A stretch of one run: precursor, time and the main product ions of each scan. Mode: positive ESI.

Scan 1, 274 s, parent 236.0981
strong (>30%): 161.096 227.060 236.097
medium (5-30%): 97.104 107.083 170.071 172.977 177.101 183.031 189.023 189.166 206.104 209.049 227.093

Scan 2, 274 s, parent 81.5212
strong (>30%): 79.019

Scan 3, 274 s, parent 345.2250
strong (>30%): 345.224
medium (5-30%): 95.084 105.072 106.067 125.047 149.100 149.134 162.069 198.120 251.204 283.189 295.125 325.202 341.171

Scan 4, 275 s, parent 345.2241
strong (>30%): 345.224
medium (5-30%): 75.041 145.045 163.075 171.144 183.133 195.170 231.104 273.100 294.207 304.099 309.211 327.210 343.190

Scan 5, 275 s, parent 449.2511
strong (>30%): 133.066 223.144 227.129 246.144 291.153 397.218 415.233 431.245 447.234 447.270 449.249
medium (5-30%): 171.102 245.135 389.241

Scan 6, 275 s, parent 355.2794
strong (>30%): 355.283
medium (5-30%): 99.048 139.004 145.103 155.107 184.141 194.081 195.104 202.111 240.204 255.126 263.136 285.196 319.153

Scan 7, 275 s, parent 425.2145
strong (>30%): 141.088 425.213
medium (5-30%): 114.064 143.097 185.092 185.135 223.828 228.116 235.141 273.093 283.136 353.684 357.098 423.240

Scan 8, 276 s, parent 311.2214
strong (>30%): 95.049 97.067 109.104 111.084 123.121 143.100 153.054 163.082 180.103 231.183 290.180 295.220 309.171 311.217

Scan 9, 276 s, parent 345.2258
strong (>30%): 345.226
medium (5-30%): 97.104 123.081 155.131 171.118 211.175 234.127 245.103 248.173 262.115 273.185 281.228 295.152 305.150

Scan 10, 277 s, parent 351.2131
strong (>30%): 351.212
medium (5-30%): 111.082 124.093 184.109 192.067 192.141 211.059 215.058 247.143 272.122 276.124 293.175 313.218 349.197

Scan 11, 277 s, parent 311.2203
strong (>30%): 93.074 113.096 155.104 282.153 293.214 311.217
medium (5-30%): 113.132 151.108 192.108 211.173 227.042 233.161 241.123 295.152

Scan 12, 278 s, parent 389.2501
strong (>30%): 389.252
medium (5-30%): 123.087 149.026 155.104 190.124 191.109 194.119 209.157 292.215 341.968 352.242 353.082 369.262 381.170

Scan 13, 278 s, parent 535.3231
strong (>30%): 533.299 535.322
medium (5-30%): 135.080 163.113 172.107 209.120 259.138 266.179 309.171 335.219 419.190 419.246 477.280 517.306

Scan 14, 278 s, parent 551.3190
strong (>30%): 435.234 549.301 549.356 551.313
medium (5-30%): 124.080 183.096 249.147 251.125 348.191 348.232 399.146 449.245 473.242 515.300

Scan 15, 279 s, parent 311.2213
strong (>30%): 99.048 109.065 141.018 179.083 190.126 215.099 227.750 247.184 257.175 265.133 287.117 289.148 293.215 311.225

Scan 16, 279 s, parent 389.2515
strong (>30%): 389.252
medium (5-30%): 95.084 99.044 110.074 133.066 163.113 173.124 196.119 215.140 219.141 244.186 276.157 311.233 387.177

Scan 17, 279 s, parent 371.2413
strong (>30%): 125.098 129.056 154.083 199.134 211.141 229.146 232.221 263.117 273.107 284.187 342.134 351.249 367.150 371.239

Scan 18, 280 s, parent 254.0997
strong (>30%): 101.062 172.097 195.137 213.007 237.150 254.100
medium (5-30%): 110.103 161.917 176.073 187.047 188.032 195.037 197.010 219.147

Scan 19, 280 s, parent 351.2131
strong (>30%): 349.195 351.212
medium (5-30%): 107.087 147.049 189.067 199.112 211.149 212.103 229.096 229.129 237.110 284.197 290.153 349.308

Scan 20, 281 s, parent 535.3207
strong (>30%): 533.298 535.319
medium (5-30%): 109.104 124.044 127.077 165.097 183.147 195.136 229.128 247.137 377.128 491.298 515.309 519.317

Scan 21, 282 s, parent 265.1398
strong (>30%): 133.102 207.141 265.142
medium (5-30%): 99.079 109.100 145.066 172.094 175.088 205.140 227.042 232.054 236.127 244.155 263.242

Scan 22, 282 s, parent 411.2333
strong (>30%): 127.074 142.027 155.147 161.136 165.089 178.117 200.159 215.122 229.008 246.131 394.263 409.217 409.259 411.233

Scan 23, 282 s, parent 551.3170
strong (>30%): 86.100 143.109 150.065 184.074 193.085 251.125 290.902 333.168 355.207 532.307 548.349 549.304 549.370 551.321

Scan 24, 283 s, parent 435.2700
strong (>30%): 435.270
medium (5-30%): 121.106 127.074 129.060 140.143 155.149 157.102 171.105 233.124 335.182 340.180 417.256 433.253 433.747

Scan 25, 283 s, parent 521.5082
strong (>30%): 151.114 165.127 179.115 181.062 249.139 256.949 263.174 335.146 351.243 363.198 393.174 441.746 519.290 519.331

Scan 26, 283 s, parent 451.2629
strong (>30%): 151.081 352.216 449.217 449.254 451.264
medium (5-30%): 109.071 124.120 158.094 184.114 214.068 265.181 271.209 435.239 437.270

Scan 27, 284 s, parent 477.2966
strong (>30%): 477.301
medium (5-30%): 127.075 155.116 181.129 194.077 207.109 223.095 227.183 313.208 331.220 374.261 461.280 475.260 475.347

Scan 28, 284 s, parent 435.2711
strong (>30%): 435.272
medium (5-30%): 139.114 163.095 187.158 201.083 216.091 218.967 220.078 369.179 375.200 385.716 399.233 417.253 433.256

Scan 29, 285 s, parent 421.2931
strong (>30%): 401.225 419.246 419.273 421.293
medium (5-30%): 190.132 199.142 336.169 354.196 358.730 377.248 388.266 401.126 403.279 411.089

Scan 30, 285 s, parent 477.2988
strong (>30%): 122.106 129.067 172.128 183.101 198.123 240.124 243.097 279.162 350.669 363.173 363.233 416.707 475.271 477.298

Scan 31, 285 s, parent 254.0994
strong (>30%): 87.045 172.098 254.099
medium (5-30%): 99.113 158.054 186.110 191.150 193.115 194.080 209.966 214.079 234.100 235.208 237.151

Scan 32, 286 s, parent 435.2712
strong (>30%): 433.253 435.270
medium (5-30%): 139.112 156.106 164.102 211.140 249.135 277.219 390.251 393.257 406.170 425.863 426.196 433.214

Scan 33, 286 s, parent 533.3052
strong (>30%): 179.107 415.239 531.288 533.305
medium (5-30%): 119.089 166.130 191.112 211.140 262.108 307.193 338.199 345.162 372.226 531.230

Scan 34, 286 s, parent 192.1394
strong (>30%): 83.055 100.077 119.049 125.980 167.977 192.141
medium (5-30%): 120.053 121.972 149.114 149.966 153.073 176.079 181.073 183.050

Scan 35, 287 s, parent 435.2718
strong (>30%): 433.257 435.270
medium (5-30%): 83.051 107.091 183.082 223.099 227.131 250.146 397.257 415.215 416.212 417.257 432.842 433.218

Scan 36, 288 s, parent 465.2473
strong (>30%): 97.065 133.103 185.054 201.100 222.141 227.129 243.125 265.141 305.129 385.115 429.236 449.245 463.265 465.251

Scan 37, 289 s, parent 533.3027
strong (>30%): 143.068 172.097 240.127 307.153 481.298 531.297 531.356 533.302
medium (5-30%): 184.071 185.081 189.023 392.135 445.297 497.172

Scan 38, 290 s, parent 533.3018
strong (>30%): 184.073 209.155 389.239 391.207 518.324 531.283 533.301
medium (5-30%): 109.106 223.102 268.123 383.222 438.464 487.060 515.287

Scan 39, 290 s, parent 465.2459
strong (>30%): 95.089 133.071 134.061 142.131 169.088 179.112 210.093 217.126 235.132 267.127 413.232 463.218 463.309 465.251

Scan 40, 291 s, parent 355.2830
strong (>30%): 163.113 353.229 355.282
medium (5-30%): 85.065 95.086 137.132 165.090 167.107 194.128 202.108 209.045 214.039 301.108 322.186

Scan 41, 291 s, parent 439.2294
strong (>30%): 439.229
medium (5-30%): 85.032 143.105 155.140 168.063 183.104 195.145 235.816 288.152 360.223 397.158 421.348 437.224 437.288

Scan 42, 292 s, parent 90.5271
strong (>30%): 79.018 88.024
medium (5-30%): 79.513

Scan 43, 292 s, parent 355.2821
strong (>30%): 125.097 167.110 245.085 337.206 338.199 355.280
medium (5-30%): 131.099 200.072 278.143 298.104 324.661 333.968 337.235 353.185

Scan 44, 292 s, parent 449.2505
strong (>30%): 114.094 145.122 251.138 259.124 265.117 267.160 303.094 332.161 373.216 392.249 403.211 411.255 447.230 449.248

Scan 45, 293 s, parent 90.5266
strong (>30%): 79.019 88.024 90.526
medium (5-30%): 87.005 88.170

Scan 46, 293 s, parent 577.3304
strong (>30%): 123.085 219.065 263.157 279.159 363.213 369.664 441.224 464.275 481.294 503.265 519.297 559.326 575.311 577.327

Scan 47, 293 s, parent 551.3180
strong (>30%): 287.132 549.293 549.379 551.318
medium (5-30%): 121.104 127.073 183.123 309.176 335.186 379.212 393.215 432.929 526.982 548.312

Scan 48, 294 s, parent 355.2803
strong (>30%): 355.281
medium (5-30%): 93.072 99.048 109.104 123.121 145.107 167.103 197.086 254.121 264.108 295.193 337.206 340.063 353.225

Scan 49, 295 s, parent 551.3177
strong (>30%): 164.087 309.170 313.176 327.655 333.172 349.197 503.674 535.316 549.304 549.375 551.317
medium (5-30%): 162.127 495.242 514.389

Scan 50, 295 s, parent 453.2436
strong (>30%): 107.089 451.263 453.248
medium (5-30%): 95.053 140.084 156.111 161.098 175.107 204.108 206.124 209.045 209.113 303.166 308.165

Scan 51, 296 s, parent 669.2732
strong (>30%): 669.271
medium (5-30%): 171.109 194.112 203.110 209.135 227.141 347.183 355.279 489.205 549.228 586.371 609.247 616.662 667.332

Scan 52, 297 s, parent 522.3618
strong (>30%): 151.112 342.297 360.311 519.328 520.291 520.333 522.364
medium (5-30%): 95.047 137.100 140.077 328.231 338.251 443.491 487.301

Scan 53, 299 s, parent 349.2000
strong (>30%): 349.202
medium (5-30%): 95.086 123.085 123.118 150.099 151.098 207.115 217.142 223.037 223.111 277.126 311.191 330.192 347.187

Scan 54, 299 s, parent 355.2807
strong (>30%): 171.104 353.229 355.281
medium (5-30%): 97.106 117.056 152.062 167.107 173.090 213.173 233.125 309.213 331.296 339.173 346.165

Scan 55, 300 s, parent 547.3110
strong (>30%): 171.099 199.093 227.128 250.115 272.257 333.162 355.212 359.207 370.229 373.221 415.234 511.297 529.301 530.302

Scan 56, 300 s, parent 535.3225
strong (>30%): 135.080 184.075 251.127 294.238 533.304 533.369 535.320
medium (5-30%): 104.113 139.119 309.159 378.234 516.298 519.339 520.340

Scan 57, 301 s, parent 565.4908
strong (>30%): 294.242 565.490
medium (5-30%): 295.244
weak (<5%): 563.355

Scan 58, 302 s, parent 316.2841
strong (>30%): 85.104 95.090 99.048 107.071 109.067 137.132 140.918 148.102 197.106 221.082 250.250 280.267 297.171 298.268

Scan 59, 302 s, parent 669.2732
strong (>30%): 169.085 260.149 272.259 273.263 294.240 295.239 303.176 667.318 669.266
medium (5-30%): 208.135 349.201 388.181 429.179 522.297

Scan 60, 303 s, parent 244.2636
strong (>30%): 244.266
medium (5-30%): 98.106 147.119 173.006 203.101 203.129 209.120 215.096 226.175 227.180 239.100 241.065
weak (<5%): 119.084 139.016

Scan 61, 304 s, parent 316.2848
strong (>30%): 157.133 173.095 227.066 229.072 271.132 280.256 283.145 298.234 298.280 300.132 304.161 307.178 311.939 316.282

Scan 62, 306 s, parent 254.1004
strong (>30%): 151.114 172.097 254.099
medium (5-30%): 87.048 98.029 133.067 160.073 175.015 180.119 189.100 195.087 199.159 225.177 237.150

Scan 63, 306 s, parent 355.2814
strong (>30%): 99.083 133.107 163.108 169.122 174.048 208.141 217.103 254.121 273.221 293.202 319.228 333.220 355.279
medium (5-30%): 227.060

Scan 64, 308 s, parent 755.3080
strong (>30%): 755.306
medium (5-30%): 133.068 144.089 180.101 253.162 271.169 272.255 288.288 328.285 568.344 605.340 635.265 695.283 696.291

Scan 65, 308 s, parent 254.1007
strong (>30%): 172.097 254.099
medium (5-30%): 95.089 110.973 133.063 135.122 137.084 149.098 161.096 187.044 194.086 211.137 225.100 244.084

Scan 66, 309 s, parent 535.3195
strong (>30%): 89.062 104.109 133.061 183.107 184.076 351.191 357.210 367.173 475.273 519.309 533.275 533.308 533.383 535.322

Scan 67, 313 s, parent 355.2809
strong (>30%): 83.084 95.087 136.117 142.044 153.090 239.156 246.157 299.014 311.318 313.320 331.216 337.189 353.168 355.279

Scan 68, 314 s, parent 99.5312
strong (>30%): 87.007 88.024 97.522
medium (5-30%): 90.753

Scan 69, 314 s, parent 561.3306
strong (>30%): 181.057 193.123 259.168 345.197 349.204 355.221 366.453 373.230 382.290 510.000 526.295 542.339 543.323 559.320

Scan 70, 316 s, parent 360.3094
strong (>30%): 90.088 95.086 104.072 133.102 184.071 200.081 209.111 296.075 297.116 324.292 330.135 360.310
medium (5-30%): 144.101 301.143

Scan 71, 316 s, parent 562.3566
strong (>30%): 123.079 125.097 401.214 559.316 560.322 562.357
medium (5-30%): 109.065 227.141 291.092 318.277 359.240 484.658 545.313 545.350

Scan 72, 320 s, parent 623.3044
strong (>30%): 623.303
medium (5-30%): 209.126 235.135 247.106 273.192 336.224 349.169 403.239 419.203 435.202 437.216 505.278 621.311 621.408

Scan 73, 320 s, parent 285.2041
strong (>30%): 285.203
weak (<5%): 121.100 131.108 137.137 151.153 155.107 157.111 167.106 203.033 226.145 227.125 249.113 256.121 258.158

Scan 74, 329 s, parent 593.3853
strong (>30%): 593.387
medium (5-30%): 591.316
weak (<5%): 185.135 216.144 229.129 269.155 272.273 275.122 351.262 383.224 490.576 540.092 590.313 590.371

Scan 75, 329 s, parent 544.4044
strong (>30%): 89.061 125.098 133.084 157.163 498.490 527.371 544.402
medium (5-30%): 95.093 111.048 143.107 165.097 294.098 363.219 432.266

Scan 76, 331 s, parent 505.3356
strong (>30%): 505.336
medium (5-30%): 80.060 136.122 147.116 157.109 263.159 297.147 318.168 373.274 445.291 476.804 503.256 503.297 503.332

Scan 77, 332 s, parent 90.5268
strong (>30%): 82.023 87.007 88.022

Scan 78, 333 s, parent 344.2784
strong (>30%): 148.059 344.278
medium (5-30%): 99.083 102.056 133.073 184.074 201.148 243.153 244.146 257.172 304.151 324.149 325.231 342.331

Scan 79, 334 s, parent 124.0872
strong (>30%): 124.087
medium (5-30%): 96.057 107.064

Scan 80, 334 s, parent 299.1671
strong (>30%): 91.054 257.247 299.168
medium (5-30%): 93.071 109.104 137.093 138.136 201.114 211.175 260.254 263.195 265.209 281.168 281.210

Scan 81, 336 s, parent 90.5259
strong (>30%): 79.018 88.024

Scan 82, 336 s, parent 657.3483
strong (>30%): 125.095 171.101 189.115 227.127 228.133 321.152 397.218 415.229 451.232 469.241 470.247 621.332
medium (5-30%): 639.341 640.333

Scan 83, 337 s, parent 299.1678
strong (>30%): 91.056 93.071 97.106 123.079 141.001 143.117 149.105 159.013 174.156 257.245 259.069 271.106 275.258 299.165

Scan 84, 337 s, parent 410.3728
strong (>30%): 410.376
medium (5-30%): 91.054 95.087 139.079 250.112 319.097 321.224 338.335 339.346 367.373 376.320 394.355 408.176 408.247

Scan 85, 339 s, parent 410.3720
strong (>30%): 145.105 408.253 410.376
medium (5-30%): 119.082 123.048 211.137 295.152 321.320 333.318 338.338 351.344 367.173 376.317 400.211

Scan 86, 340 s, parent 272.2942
strong (>30%): 272.295
medium (5-30%): 123.118 124.086 125.094 126.099 136.027 146.103 149.025 164.059 203.180 237.179 241.074 243.144 252.125

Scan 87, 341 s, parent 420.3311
strong (>30%): 420.331
medium (5-30%): 85.105 102.056 120.067 162.077 176.995 204.017 243.147 254.178 337.119 355.118 375.000 391.141 396.151

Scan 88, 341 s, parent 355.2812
strong (>30%): 355.284
medium (5-30%): 97.105 107.083 111.080 123.127 154.133 197.117 294.210 300.294 313.176 314.197 317.210 331.202 337.271

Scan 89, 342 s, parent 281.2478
strong (>30%): 107.085 111.119 121.104 133.103 179.149 186.167 193.157 197.181 201.173 214.103 263.165 263.236 264.240 281.250

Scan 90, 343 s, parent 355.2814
strong (>30%): 355.282
medium (5-30%): 125.129 163.146 164.153 186.126 195.098 233.064 245.094 302.161 303.198 313.175 331.221 335.214 348.235

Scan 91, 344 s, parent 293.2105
strong (>30%): 293.208
medium (5-30%): 81.066 98.106 99.085 149.025 193.085 202.085 215.119 223.147 227.051 233.118 241.207 248.216 275.203

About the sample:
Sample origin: Homo sapiens
Acquired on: maXis
Preparation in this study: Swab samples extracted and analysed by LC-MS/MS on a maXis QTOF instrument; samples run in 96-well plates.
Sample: material: skin of right hand
Data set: Amazon skin and environmental samples
Accession: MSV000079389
